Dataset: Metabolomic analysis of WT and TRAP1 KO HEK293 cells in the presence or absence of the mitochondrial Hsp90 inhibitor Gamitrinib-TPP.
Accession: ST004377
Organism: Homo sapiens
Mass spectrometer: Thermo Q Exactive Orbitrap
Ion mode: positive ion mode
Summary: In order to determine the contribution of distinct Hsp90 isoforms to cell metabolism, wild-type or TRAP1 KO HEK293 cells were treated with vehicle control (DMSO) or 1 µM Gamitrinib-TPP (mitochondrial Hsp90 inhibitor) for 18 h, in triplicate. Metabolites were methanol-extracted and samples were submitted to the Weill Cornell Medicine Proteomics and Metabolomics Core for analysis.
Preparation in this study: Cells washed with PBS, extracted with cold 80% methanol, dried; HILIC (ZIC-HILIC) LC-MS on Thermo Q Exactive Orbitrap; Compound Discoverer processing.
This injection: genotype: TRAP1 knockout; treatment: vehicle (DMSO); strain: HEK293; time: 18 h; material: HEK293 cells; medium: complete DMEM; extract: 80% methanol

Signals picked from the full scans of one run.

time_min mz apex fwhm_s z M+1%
8.99 338.884 1.7e4 10 - -
9.01 189.087 1.7e5 18 1 8
9.01 186.995 1.2e5 62 - -
9.01 196.097 2.8e4 12 - -
9.01 304.899 2.5e4 14 - -
9.01 227.069 2.0e4 49 - -
9.01 316.080 1.9e4 15 - -
9.01 187.180 1.6e4 27 - -
9.01 278.955 1.5e4 15 - -
9.03 206.027 8.6e4 54 - -
9.03 147.998 2.3e4 13 - -
9.03 182.026 1.6e4 13 - -
9.05 146.019 2.0e5 67 1 7
9.05 182.048 9.3e4 20 - -
9.05 204.123 6.1e4 5 - -
9.05 344.984 4.1e4 16 - -
9.05 106.972 3.8e4 28 - -
9.05 89.107 2.4e4 99 - -
9.05 172.152 2.2e4 30 - -
9.05 147.959 2.0e4 12 - -
9.05 200.997 1.9e4 18 - -
9.05 193.143 1.9e4 14 - -
9.05 192.086 1.7e4 13 - -
9.05 220.118 1.6e4 12 - -
9.05 103.131 1.6e4 17 - -
9.07 139.050 1.7e5 21 - -
9.07 140.002 1.6e5 135 - -
9.07 232.017 5.5e4 19 - -
9.07 233.051 5.3e4 18 - -
9.07 185.021 4.6e4 161 - -
9.07 189.123 4.2e4 14 - -
9.07 226.012 2.4e4 18 - -
9.07 118.123 2.1e4 24 - -
9.07 350.013 2.0e4 13 - -
9.07 383.023 2.0e4 19 - -
9.07 211.105 1.8e4 8 - -
9.07 213.160 1.5e4 9 - -
9.09 263.061 6.3e4 20 - -
9.09 158.013 4.7e4 38 - -
9.09 274.027 4.7e4 18 - -
9.09 147.169 4.5e4 96 - -
9.09 301.020 3.6e4 20 - -
9.09 304.008 3.6e4 41 - -
9.09 227.064 3.1e4 14 - -
9.09 154.086 2.5e4 37 - -
9.09 377.069 2.3e4 10 - -
9.09 202.006 1.7e4 7 - -
9.09 159.065 1.6e4 69 - -
9.11 162.102 1.7e5 14 - -
9.11 183.061 9.3e4 51 1 17
9.11 207.998 8.6e4 16 - -
9.11 320.065 6.9e4 17 - -
9.11 361.059 4.7e4 11 - -
9.11 361.042 3.3e4 11 - -
9.11 406.985 2.9e4 11 - -
9.11 164.128 2.8e4 49 - -
9.11 268.010 2.2e4 7 - -
9.11 354.285 1.8e4 57 - -
9.11 300.201 1.7e4 9 - -
9.13 199.039 1.5e5 40 - -
9.13 200.023 1.4e5 122 - -
9.13 203.052 1.2e5 16 - -
9.13 395.080 1.1e5 11 - -
9.13 324.103 6.2e4 14 - -
9.13 327.080 4.8e4 16 - -
9.13 482.094 4.1e4 14 - -
9.13 277.002 4.1e4 14 - -
9.13 200.068 4.0e4 15 - -
9.13 297.988 2.9e4 6 - -
9.13 252.033 2.6e4 18 - -
9.13 120.081 2.4e4 6 - -
9.13 328.012 2.3e4 21 - -
9.13 257.124 2.3e4 7 - -
9.13 156.042 2.3e4 17 - -
9.13 205.082 2.1e4 7 - -
9.13 84.057 2.1e4 20 - -
9.15 123.044 2.2e5 7 - -
9.15 302.121 1.7e5 12 - -
9.15 280.049 5.8e4 20 - -
9.15 124.024 4.3e4 123 - -
9.15 249.983 4.0e4 15 - -
9.15 218.034 3.7e4 31 - -
9.15 285.043 2.7e4 25 - -
9.15 367.081 2.7e4 7 - -
9.15 234.097 2.5e4 9 - -
9.15 198.209 2.4e4 24 - -
9.15 164.143 2.1e4 32 - -
9.17 146.124 8.7e4 12 - -
9.17 176.139 7.5e4 16 - -
9.17 129.139 6.1e4 46 - -
9.17 199.180 3.8e4 20 - -
9.17 136.089 3.0e4 55 - -
9.17 135.101 3.0e4 145 - -
9.17 127.112 2.6e4 21 - -
9.17 389.063 2.5e4 9 - -
9.17 169.097 1.7e4 27 - -
9.19 223.108 1.4e5 12 - -
9.19 242.019 1.4e5 18 - -
9.19 223.058 9.5e4 38 - -
9.19 250.051 8.8e4 14 - -
